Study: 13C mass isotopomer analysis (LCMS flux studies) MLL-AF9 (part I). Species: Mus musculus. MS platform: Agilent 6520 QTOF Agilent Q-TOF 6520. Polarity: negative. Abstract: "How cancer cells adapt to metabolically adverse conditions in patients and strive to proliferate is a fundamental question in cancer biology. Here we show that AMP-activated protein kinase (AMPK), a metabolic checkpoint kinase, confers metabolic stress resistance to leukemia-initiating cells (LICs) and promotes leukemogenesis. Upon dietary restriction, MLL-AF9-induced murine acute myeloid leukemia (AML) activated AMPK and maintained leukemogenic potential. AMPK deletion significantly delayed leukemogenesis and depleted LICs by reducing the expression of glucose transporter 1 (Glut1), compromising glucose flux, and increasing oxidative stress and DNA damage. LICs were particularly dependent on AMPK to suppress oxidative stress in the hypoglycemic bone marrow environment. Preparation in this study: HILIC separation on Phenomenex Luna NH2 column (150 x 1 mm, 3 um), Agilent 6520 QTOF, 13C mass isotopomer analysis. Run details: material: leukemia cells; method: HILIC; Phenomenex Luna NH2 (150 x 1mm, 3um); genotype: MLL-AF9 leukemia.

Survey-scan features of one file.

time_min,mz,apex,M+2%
28.57,847.171,1.4e4,-
28.60,673.480,3.7e4,-
28.64,714.507,1.5e4,-
28.64,913.579,5.7e3,-
28.65,649.136,6.1e3,-
28.67,367.243,5.3e4,40
28.67,579.076,6.7e3,-
28.69,812.543,2.4e4,19
28.69,391.287,1.0e4,-
28.74,715.510,7.3e3,-
28.80,740.522,1.1e4,-
28.84,695.175,1.5e5,58
28.85,663.188,1.0e4,65
28.85,700.174,6.0e3,-
28.89,907.262,1.9e4,-
28.90,443.238,1.3e4,-
28.90,910.261,7.4e3,25
28.94,445.234,6.3e3,-
28.95,709.226,2.0e4,-
28.95,909.260,1.4e4,-
29.00,711.225,1.3e4,-
29.00,710.228,1.1e4,-
29.04,393.276,1.6e4,37
29.09,887.564,7.2e3,-
29.10,675.492,1.2e4,-
29.12,853.274,8.4e3,48
29.15,701.512,1.1e4,-
29.19,768.532,6.6e3,-
29.24,837.549,3.4e4,34
29.25,967.229,1.7e4,-
29.25,970.229,7.9e3,-
29.34,969.228,1.4e4,-
29.47,863.566,2.4e5,-
29.47,581.516,6.9e3,-
29.52,580.513,1.2e4,-
29.60,577.500,1.4e4,-
29.65,576.497,3.4e4,-
29.74,389.308,1.8e4,-
29.75,365.263,6.9e3,-
29.77,582.519,9.2e3,-
29.79,574.496,6.1e4,-
29.84,579.510,8.5e3,-
29.87,829.284,5.3e4,66
29.87,723.512,2.4e4,-
29.89,889.581,3.0e4,-
29.89,578.506,1.5e4,-
29.92,793.307,7.5e3,-
29.94,722.512,4.5e4,-
30.00,891.588,6.1e3,-
30.07,788.544,9.0e4,-
30.09,465.142,5.8e3,-
30.17,790.551,1.3e4,-
30.24,797.549,8.4e3,-
30.25,749.530,7.3e3,-
30.29,819.594,7.2e3,-
30.40,796.547,1.9e4,-
30.47,748.528,1.4e4,-
30.52,795.550,2.1e4,-
30.55,889.252,8.0e3,-
30.59,818.591,1.4e4,-
30.59,891.251,6.1e3,-
30.62,890.254,6.1e3,-
30.67,794.547,4.2e4,-
30.70,744.554,1.1e4,-
31.14,698.512,4.1e4,-
31.35,700.516,9.2e3,-
31.39,724.524,1.7e4,-
31.39,517.278,1.0e4,20
31.44,515.280,1.9e4,-
31.84,1024.364,6.9e3,-
31.85,823.569,7.8e3,-
31.89,820.565,4.0e4,-
31.95,1023.362,8.5e3,-
31.95,1025.362,7.1e3,-
31.97,821.569,2.0e4,-
31.99,822.565,1.9e4,-
32.29,790.539,2.6e4,-
33.32,754.552,6.3e3,-
